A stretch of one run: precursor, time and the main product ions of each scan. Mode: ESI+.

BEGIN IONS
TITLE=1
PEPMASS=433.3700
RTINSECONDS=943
158.080 100
135.079 100
414.354 79
415.357 24
120.088 24
147.064 12
136.083 12
129.054 10
159.084 10
160.096 8
133.064 6
416.360 3
311.291 2
281.136 2
128.070 2
312.296 2
130.086 2
140.070 1
282.869 1
161.100 1
253.893 1
320.735 1
END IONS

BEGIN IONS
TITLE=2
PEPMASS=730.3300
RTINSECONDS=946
589.514 100
590.517 42
591.527 41
309.275 12
265.250 9
294.277 5
307.260 4
339.286 3
247.240 3
251.234 3
233.223 3
325.272 2
437.190 1
591.433 1
308.293 1
266.252 1
239.234 1
308.262 1
END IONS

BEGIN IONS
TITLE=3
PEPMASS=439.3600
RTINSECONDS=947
437.189 100
439.365 55
303.117 8
304.119 2
422.341 1
END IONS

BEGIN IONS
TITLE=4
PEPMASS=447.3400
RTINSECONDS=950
149.022 100
135.079 69
362.023 10
129.053 6
129.898 6
END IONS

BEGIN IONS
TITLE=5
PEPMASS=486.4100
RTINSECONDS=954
486.411 100
436.911 3
242.146 2
END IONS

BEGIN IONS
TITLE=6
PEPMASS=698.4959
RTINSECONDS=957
119.085 100
236.147 18
120.088 12
120.965 6
460.357 5
415.338 3
461.366 3
76.978 3
52.998 2
END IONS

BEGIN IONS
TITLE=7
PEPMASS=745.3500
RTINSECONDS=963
603.530 100
604.533 55
265.250 19
605.536 13
308.292 7
339.287 7
247.240 6
266.254 5
606.540 2
248.243 2
321.277 1
340.290 1
309.297 1
END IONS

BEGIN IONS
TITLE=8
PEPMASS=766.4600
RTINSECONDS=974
625.511 100
603.529 87
577.514 86
626.515 53
604.534 46
578.518 40
265.250 17
441.233 16
605.537 10
723.495 10
579.522 9
764.499 9
239.234 7
627.519 7
442.236 6
339.287 5
724.495 4
266.254 3
247.239 3
459.245 3
680.405 3
313.272 2
443.243 1
227.917 1
END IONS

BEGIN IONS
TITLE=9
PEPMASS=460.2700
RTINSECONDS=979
236.147 100
442.348 69
135.079 34
443.352 23
359.024 16
144.101 6
237.150 6
136.083 3
147.063 3
200.125 3
170.192 3
END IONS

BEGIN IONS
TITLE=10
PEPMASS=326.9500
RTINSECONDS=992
98.984 100
326.949 28
174.991 14
263.005 12
197.944 4
117.090 4
225.975 3
237.109 3
251.005 2
268.976 2
176.988 2
116.994 2
116.052 2
115.074 1
END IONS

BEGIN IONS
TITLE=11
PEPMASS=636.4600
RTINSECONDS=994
502.421 100
503.424 44
495.438 26
496.443 18
495.391 9
504.427 8
309.275 6
398.377 6
347.662 6
611.517 6
290.707 5
END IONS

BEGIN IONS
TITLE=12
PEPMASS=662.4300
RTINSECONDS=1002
495.263 100
521.414 36
496.266 28
551.324 24
439.199 23
522.422 9
597.725 9
473.103 7
243.870 5
END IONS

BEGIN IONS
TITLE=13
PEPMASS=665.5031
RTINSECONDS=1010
309.276 100
495.261 26
310.278 25
439.200 20
496.264 12
133.085 9
276.044 6
288.922 5
END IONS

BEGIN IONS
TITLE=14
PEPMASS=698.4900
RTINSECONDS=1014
474.374 100
460.359 67
236.146 34
456.365 30
475.379 16
461.362 13
537.486 13
442.349 12
557.444 10
558.359 8
413.317 7
296.872 7
247.936 6
END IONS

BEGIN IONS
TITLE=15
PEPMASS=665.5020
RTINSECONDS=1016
309.276 100
133.085 21
495.260 20
310.281 19
277.212 14
496.264 9
233.188 7
439.201 7
95.086 4
393.150 4
109.101 4
106.939 4
END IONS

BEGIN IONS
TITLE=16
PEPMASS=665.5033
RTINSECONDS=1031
309.276 100
310.277 23
495.260 20
496.265 14
95.085 7
440.203 6
439.198 4
548.789 4
262.907 4
97.101 3
END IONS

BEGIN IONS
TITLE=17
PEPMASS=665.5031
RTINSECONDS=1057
309.276 100
495.262 38
310.279 20
439.198 18
496.266 17
440.202 8
95.085 8
383.137 4
133.085 4
121.101 3
97.101 3
551.325 3
311.284 3
123.117 2
608.320 2
135.116 2
461.854 2
142.162 2
460.428 2
170.092 2
119.085 2
END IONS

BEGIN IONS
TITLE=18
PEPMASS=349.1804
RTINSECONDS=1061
185.062 100
143.051 16
186.065 13
187.056 4
144.055 1
57.070 1
101.059 1
END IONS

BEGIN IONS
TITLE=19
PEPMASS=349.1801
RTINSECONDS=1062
185.062 100
143.051 17
186.065 12
187.056 5
144.055 1
END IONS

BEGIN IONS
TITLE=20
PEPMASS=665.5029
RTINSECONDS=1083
309.276 100
310.280 22
496.265 13
95.085 7
440.203 4
133.085 4
439.202 4
97.101 3
495.255 3
384.140 2
311.286 2
121.101 2
105.068 2
109.101 2
93.070 2
92.083 2
END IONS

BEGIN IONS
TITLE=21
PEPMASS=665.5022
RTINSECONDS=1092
309.276 100
495.262 38
439.200 27
496.265 24
310.279 21
440.207 11
95.085 9
383.137 6
133.085 3
551.323 3
109.101 3
307.259 3
497.266 2
97.101 2
135.116 2
311.285 2
552.316 2
467.463 2
186.104 2
441.198 2
504.812 2
559.412 2
372.796 1
222.014 1
247.771 1
END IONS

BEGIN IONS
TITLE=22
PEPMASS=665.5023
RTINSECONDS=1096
309.276 100
310.279 24
496.265 24
440.202 10
95.085 10
97.101 5
439.198 4
133.085 4
135.116 4
109.101 3
495.257 3
121.101 3
383.136 3
311.281 3
93.070 3
525.815 3
497.268 3
END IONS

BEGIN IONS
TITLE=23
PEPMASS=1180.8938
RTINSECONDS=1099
309.276 100
310.282 26
92.044 17
95.085 5
637.865 4
225.034 3
114.014 3
END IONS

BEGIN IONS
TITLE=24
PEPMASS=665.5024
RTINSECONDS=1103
309.276 100
495.261 60
439.200 32
496.265 27
310.279 22
440.204 11
133.085 10
95.085 7
383.138 4
497.266 4
109.101 4
121.100 3
97.101 3
551.328 3
552.326 2
107.085 2
181.186 2
307.256 2
327.074 2
311.285 2
622.473 2
314.779 2
428.168 2
289.078 2
98.059 2
154.836 2
300.071 2
99.963 1
END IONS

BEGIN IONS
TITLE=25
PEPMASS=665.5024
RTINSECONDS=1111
309.276 100
310.279 28
496.264 27
440.203 11
95.085 11
495.259 9
92.045 8
497.266 5
439.200 5
307.259 5
133.085 4
384.141 4
109.100 4
552.327 3
97.101 3
473.021 3
252.733 3
181.921 2
177.995 2
END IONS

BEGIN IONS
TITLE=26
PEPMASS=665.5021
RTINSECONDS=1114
309.276 100
495.262 64
439.199 35
496.265 33
310.280 21
440.205 12
383.136 12
551.321 11
95.085 9
133.085 8
307.259 7
497.266 7
552.328 3
121.101 3
97.101 3
135.116 3
311.284 2
177.109 2
384.140 2
441.207 2
524.200 2
530.663 2
107.085 2
300.877 2
END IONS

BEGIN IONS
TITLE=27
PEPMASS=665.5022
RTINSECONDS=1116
309.276 100
495.262 36
496.265 34
310.280 26
439.199 23
440.202 15
497.269 9
307.261 8
92.044 6
133.085 5
95.085 4
383.136 4
109.101 3
107.085 3
135.116 3
384.140 3
544.867 2
659.036 2
97.101 2
654.802 2
384.992 2
103.969 2
END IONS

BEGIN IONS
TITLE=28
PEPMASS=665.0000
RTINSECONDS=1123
309.276 100
495.261 96
439.198 43
496.265 40
310.280 23
440.204 15
383.137 12
95.085 12
551.320 12
497.270 8
441.205 4
109.100 4
133.085 4
307.259 4
552.329 3
135.116 3
121.101 2
93.070 2
357.057 2
460.072 2
112.065 2
97.101 2
END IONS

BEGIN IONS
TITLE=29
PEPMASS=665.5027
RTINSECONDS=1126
309.276 100
495.262 94
439.200 44
496.265 39
310.279 29
440.203 23
383.138 15
551.324 13
95.085 11
552.326 6
497.263 5
109.101 5
133.085 4
307.261 4
135.116 3
93.070 3
240.070 3
630.179 3
END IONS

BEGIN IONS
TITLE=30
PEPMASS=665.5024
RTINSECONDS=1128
309.276 100
495.261 62
496.263 40
439.203 28
310.280 25
95.085 13
440.205 8
497.268 7
109.100 5
133.085 4
92.045 4
309.240 4
307.260 4
663.739 4
435.066 4
467.777 4
97.101 4
303.256 3
END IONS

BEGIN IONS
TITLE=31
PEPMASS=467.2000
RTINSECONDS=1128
467.201 100
355.077 92
133.085 63
287.172 46
198.963 41
283.173 33
311.086 32
242.952 16
177.110 13
294.201 7
390.459 7
193.965 5
140.939 4
END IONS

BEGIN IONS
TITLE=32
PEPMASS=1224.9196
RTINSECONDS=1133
309.276 100
310.278 26
92.045 16
847.830 5
562.602 4
758.353 4
467.833 4
89.976 3
96.076 3
END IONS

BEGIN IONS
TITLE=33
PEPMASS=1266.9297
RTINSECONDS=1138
309.276 100
307.259 10
310.280 10
95.085 8
713.335 7
962.108 7
1162.746 6
820.164 6
217.964 6
120.862 5
END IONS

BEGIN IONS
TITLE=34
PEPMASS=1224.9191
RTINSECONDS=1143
309.276 100
310.277 20
92.037 17
1218.202 4
1112.404 4
95.085 3
184.820 3
577.757 3
467.277 3
132.927 3
END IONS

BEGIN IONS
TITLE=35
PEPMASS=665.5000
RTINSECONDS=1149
309.276 100
495.262 71
439.200 34
496.264 31
310.280 25
95.085 16
440.204 16
307.260 14
383.138 10
133.085 9
551.324 5
109.101 4
308.262 4
97.101 4
135.116 3
552.329 3
384.141 3
123.116 3
311.285 3
381.923 2
93.017 2
END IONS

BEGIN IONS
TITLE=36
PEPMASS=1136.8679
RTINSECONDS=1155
309.276 100
310.278 20
92.044 11
109.101 5
81.070 5
95.085 4
121.100 4
422.992 4
83.086 3
602.103 3
178.218 3
END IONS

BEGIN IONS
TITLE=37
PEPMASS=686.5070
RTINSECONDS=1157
309.276 100
307.259 29
310.279 20
95.086 14
133.085 5
109.101 4
308.264 4
623.186 4
96.088 4
145.892 4
210.994 4
365.452 4
123.116 3
END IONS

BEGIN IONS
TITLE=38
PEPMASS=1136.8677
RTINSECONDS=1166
309.276 100
310.279 15
92.037 12
606.935 3
97.101 3
157.091 3
555.013 3
791.518 3
83.085 3
320.203 3
930.567 2
95.085 2
425.085 2
247.290 2
786.883 2
337.196 2
END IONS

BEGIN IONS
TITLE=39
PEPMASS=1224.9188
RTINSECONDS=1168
309.276 100
310.279 36
95.085 12
92.038 6
1063.055 4
121.100 4
109.100 4
157.906 3
371.449 3
238.109 3
311.281 3
136.130 3
90.114 3
END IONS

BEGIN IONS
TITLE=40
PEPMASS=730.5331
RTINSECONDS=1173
309.275 100
307.261 42
310.280 34
133.085 11
109.101 11
308.264 9
247.923 6
114.945 6
139.167 6
END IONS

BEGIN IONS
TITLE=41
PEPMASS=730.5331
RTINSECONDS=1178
309.276 100
307.260 24
310.279 23
109.100 11
133.085 9
534.877 7
545.849 6
144.892 5
END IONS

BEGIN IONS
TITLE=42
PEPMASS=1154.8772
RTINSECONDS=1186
283.260 100
309.276 41
284.264 22
310.280 9
1138.930 8
95.085 7
552.942 7
700.667 7
633.231 6
95.982 6
END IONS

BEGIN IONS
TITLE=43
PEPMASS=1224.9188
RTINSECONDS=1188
309.276 100
310.280 25
95.085 11
92.044 5
309.309 4
93.070 4
307.261 3
135.117 2
138.930 2
97.101 2
362.671 2
176.093 2
END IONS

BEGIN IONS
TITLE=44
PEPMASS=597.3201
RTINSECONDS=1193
119.085 100
309.275 22
92.037 18
120.088 8
334.967 5
82.982 4
373.396 4
136.903 4
388.897 4
72.981 4
133.064 4
66.094 3
62.021 3
END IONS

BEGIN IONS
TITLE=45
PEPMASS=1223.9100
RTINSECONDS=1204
309.276 100
310.280 14
95.085 12
109.101 5
89.059 4
97.101 3
307.260 3
93.070 3
185.791 2
135.115 2
237.271 2
END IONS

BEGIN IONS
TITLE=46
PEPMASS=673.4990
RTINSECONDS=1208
283.261 100
307.259 18
95.085 17
284.263 9
203.181 5
219.100 5
536.983 4
263.106 4
END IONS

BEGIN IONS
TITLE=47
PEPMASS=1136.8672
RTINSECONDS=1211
309.276 100
310.280 23
92.045 11
81.070 4
95.085 4
83.086 3
1117.369 3
97.101 2
370.810 2
524.573 2
209.209 2
119.154 2
END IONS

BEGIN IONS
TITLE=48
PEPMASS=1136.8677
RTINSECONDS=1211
309.276 100
310.280 24
92.045 11
95.085 4
89.060 3
858.067 3
460.278 3
330.941 3
431.268 3
121.101 2
96.039 2
END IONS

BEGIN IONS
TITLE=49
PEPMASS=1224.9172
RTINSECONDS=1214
309.276 100
310.280 25
95.085 11
307.260 4
570.369 3
698.823 3
121.100 2
97.101 2
109.101 2
133.100 2
344.293 2
157.988 2
133.087 2
END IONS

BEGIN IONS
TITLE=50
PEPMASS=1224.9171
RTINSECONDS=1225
309.276 100
310.279 28
95.085 11
307.259 9
1215.346 3
97.101 3
311.284 3
121.101 3
275.264 3
239.912 3
917.431 3
93.069 3
109.101 3
92.044 2
147.966 2
END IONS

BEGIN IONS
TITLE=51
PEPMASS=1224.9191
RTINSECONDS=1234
309.276 100
310.279 26
307.260 12
95.085 10
92.045 10
109.100 5
97.101 4
826.677 3
192.191 3
121.100 3
135.996 2
348.259 2
159.050 2
END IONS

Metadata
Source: Theonella swinhoei
Mass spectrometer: Q Exactive
Strain: yellow chemotype
Title: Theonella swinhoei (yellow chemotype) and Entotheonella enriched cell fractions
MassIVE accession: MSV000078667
